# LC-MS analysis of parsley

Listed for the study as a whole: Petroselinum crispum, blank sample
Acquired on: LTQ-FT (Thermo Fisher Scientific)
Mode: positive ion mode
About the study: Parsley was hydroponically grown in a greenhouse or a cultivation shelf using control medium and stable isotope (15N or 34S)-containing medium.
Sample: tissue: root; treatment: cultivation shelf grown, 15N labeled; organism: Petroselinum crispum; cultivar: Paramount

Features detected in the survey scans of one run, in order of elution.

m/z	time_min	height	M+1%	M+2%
263.237	85.77	5.7e4	-	-
982.622	85.77	4.1e4	-	-
965.593	85.77	3.9e4	-	-
571.258	85.77	2.5e4	-	-
817.435	85.89	5.9e4	-	-
513.246	85.89	4.9e4	-	-
578.243	85.89	3.2e4	-	-
561.196	85.89	2.7e4	-	-
613.695	85.89	1.8e4	-	-
601.209	85.96	9.1e4	-	-
749.364	85.96	8.9e4	43	-
218.021	85.96	7.7e4	-	-
620.184	85.96	6.1e4	-	-
274.071	85.96	5.9e4	-	-
258.039	85.96	5.3e4	-	-
346.164	85.96	5.2e4	-	-
618.231	85.96	4.7e4	-	-
259.048	85.96	3.3e4	-	-
761.549	85.96	3.1e4	63	-
339.063	85.96	2.8e4	-	-
161.060	85.96	2.7e4	-	-
518.836	85.96	2.4e4	-	-
748.641	85.96	2.4e4	-	-
425.291	85.96	1.9e4	-	-
481.305	86.03	1.3e5	28	-
232.036	86.03	6.2e4	-	-
580.254	86.03	5.0e4	-	-
563.226	86.10	7.5e4	-	-
323.240	86.36	1.1e4	-	-
381.243	86.58	1.5e4	-	-
327.271	86.74	1.2e5	-	-
341.250	86.74	5.7e4	-	-
1124.114	86.95	1.5e5	-	-
610.564	86.95	9.2e4	-	-
497.337	86.95	8.0e4	-	-
482.102	86.95	7.6e4	-	-
838.630	86.95	7.1e4	-	-
933.655	87.03	1.5e5	-	-
673.222	87.03	1.4e5	-	-
761.562	87.03	1.3e5	-	-
692.490	87.03	1.1e5	-	-
613.691	87.03	9.7e4	-	-
798.609	87.03	9.5e4	-	-
839.165	87.03	9.4e4	-	-
475.293	87.03	6.9e4	-	-
518.462	87.10	1.5e5	-	-
561.201	87.10	1.5e5	-	-
518.836	87.10	1.4e5	-	-
399.252	87.10	1.3e5	-	-
727.374	87.10	1.2e5	-	-
847.066	87.10	1.1e5	-	-
483.072	87.10	1.1e5	-	-
694.490	87.10	9.7e4	-	-
611.390	87.10	8.0e4	-	-
369.221	87.17	9.5e4	-	-
469.259	87.31	5.2e4	-	-
415.211	87.39	7.1e4	-	-
489.188	87.48	8.4e4	-	-
373.199	87.48	6.6e4	-	-
355.190	87.48	5.4e4	-	-
523.278	87.55	2.1e4	-	-
345.282	87.72	2.0e4	-	-
998.452	87.80	8.9e4	67	-
580.251	87.80	2.5e4	-	-
643.362	87.87	1.3e5	43	-
647.279	87.87	5.6e4	86	-
357.242	87.87	4.6e4	-	-
464.264	87.87	4.4e4	-	-
964.826	87.87	3.4e4	-	-
450.247	87.87	2.5e4	-	-
460.234	87.87	1.5e4	-	-
859.385	87.93	1.3e5	49	-
801.383	87.93	1.2e5	62	-
272.076	87.93	8.0e4	-	-
856.453	87.93	6.8e4	25	-
473.253	87.93	6.0e4	-	-
503.275	87.93	5.7e4	-	-
655.265	87.93	5.0e4	82	-
489.259	87.93	5.0e4	-	-
614.297	87.93	4.6e4	-	-
843.099	87.93	3.3e4	-	-
457.161	87.98	1.4e5	24	13
875.360	87.98	9.1e4	57	23
864.365	87.98	3.3e4	97	-
183.086	87.98	2.5e4	-	-
562.073	87.98	2.3e4	-	-
303.232	87.98	2.1e4	-	-
1124.132	87.98	1.7e4	-	-
621.441	88.04	4.2e4	43	-
555.156	88.04	2.7e4	-	-
987.437	88.14	6.7e4	56	25
843.436	88.14	3.1e4	-	-
553.249	88.14	1.7e4	-	-
385.201	88.41	1.3e4	-	-
439.222	88.48	4.1e4	-	-
391.238	88.48	3.6e4	-	-
425.243	88.48	2.9e4	-	-
345.233	88.48	1.1e4	-	-
447.178	88.56	2.5e4	-	-
639.552	88.56	1.8e4	-	-
613.693	88.56	1.4e4	-	-
481.184	88.63	1.3e4	-	-
473.253	88.68	9.6e4	29	-
489.373	88.73	2.3e4	-	-
277.143	88.79	4.0e4	-	-
575.505	88.79	1.2e4	-	-
621.401	88.87	3.9e4	-	-
967.424	88.87	2.5e4	-	-
677.021	88.87	1.6e4	-	-
563.834	88.87	1.1e4	-	-
595.389	88.93	2.6e4	-	-
936.566	88.93	2.4e4	60	-
639.561	88.93	1.7e4	-	-
959.669	88.93	1.6e4	-	-
957.485	88.93	1.2e4	-	-
589.414	89.02	2.9e4	-	-
607.424	89.02	2.8e4	49	-
347.247	89.02	2.1e4	-	-
297.242	89.02	1.1e4	-	-
507.321	89.09	8.9e4	30	-
439.223	89.17	2.9e4	-	-
345.219	89.26	8.8e4	-	-
892.551	89.26	2.8e4	84	-
825.367	89.34	1.0e5	47	-
575.316	89.34	2.4e4	-	-
962.240	89.34	2.4e4	-	-
673.225	89.34	1.7e4	-	-
809.622	89.43	1.1e5	50	15
519.212	89.43	2.4e4	-	-
1122.348	89.43	1.8e4	-	-
518.463	89.43	1.8e4	-	-
519.319	89.52	5.0e4	37	-
535.293	89.52	3.9e4	-	-
469.306	89.52	3.0e4	-	-
614.742	89.52	2.4e4	-	-
967.408	89.52	2.1e4	-	-
992.675	89.60	2.7e4	-	-
848.518	89.60	2.5e4	-	-
185.070	89.60	1.2e4	-	-
497.243	89.60	1.1e4	-	-
496.339	89.69	1.2e5	-	-
207.101	89.69	4.3e4	-	-
1120.611	89.69	2.0e4	-	-
804.492	89.87	2.6e4	-	-
401.195	89.95	8.9e4	-	-
395.196	89.95	4.9e4	-	-
510.364	89.95	4.2e4	-	-
493.337	89.95	2.5e4	-	-
475.326	89.95	2.3e4	-	-
1019.679	90.11	2.1e4	-	-
846.083	90.20	1.4e4	-	-
303.208	90.29	6.2e4	-	-
522.355	90.29	3.1e4	-	-
235.169	90.29	2.7e4	-	-
373.179	90.29	2.0e4	-	-
760.451	90.29	1.4e4	-	-
1124.117	90.38	2.8e4	-	-
357.203	90.38	2.5e4	-	-
612.646	90.38	2.2e4	-	-
673.219	90.38	2.2e4	-	-
519.585	90.38	1.7e4	-	-
835.636	90.46	1.2e5	54	-
473.253	90.46	4.7e4	-	-
823.417	90.46	3.9e4	-	-
843.098	90.46	3.4e4	-	-
517.717	90.46	3.3e4	-	-
967.424	90.46	2.7e4	-	-
475.377	90.46	2.5e4	-	-
561.195	90.46	2.3e4	-	-
483.722	90.46	1.6e4	-	-
447.178	90.46	1.3e4	-	-
325.255	90.46	1.1e4	-	-
165.054	90.55	4.3e4	-	-
964.826	90.55	3.9e4	-	-
163.075	90.55	2.5e4	-	-
747.090	90.55	2.2e4	-	-
687.495	90.55	2.1e4	-	-
653.536	90.55	1.8e4	-	-
750.206	90.64	2.8e4	-	-
437.242	90.64	2.5e4	-	-
675.753	90.64	2.2e4	-	-
612.650	90.64	1.9e4	-	-
520.715	90.64	1.7e4	-	-
282.279	90.95	9.0e4	17	-
300.289	90.95	1.8e4	-	-
455.291	90.95	1.5e4	-	-
302.212	91.04	3.2e4	-	-
614.497	91.04	2.5e4	-	-
358.367	91.04	1.1e4	-	-
739.433	91.14	3.1e4	-	-
295.226	91.14	3.1e4	-	-
1120.603	91.14	1.6e4	-	-
640.554	91.14	1.4e4	-	-
827.404	91.21	5.5e4	42	-
781.438	91.21	2.7e4	-	-
277.216	91.21	2.7e4	-	-
427.238	91.33	1.2e4	-	-
621.402	91.40	7.6e4	46	-
810.413	91.46	6.4e4	-	-
654.538	91.51	1.6e4	-	-
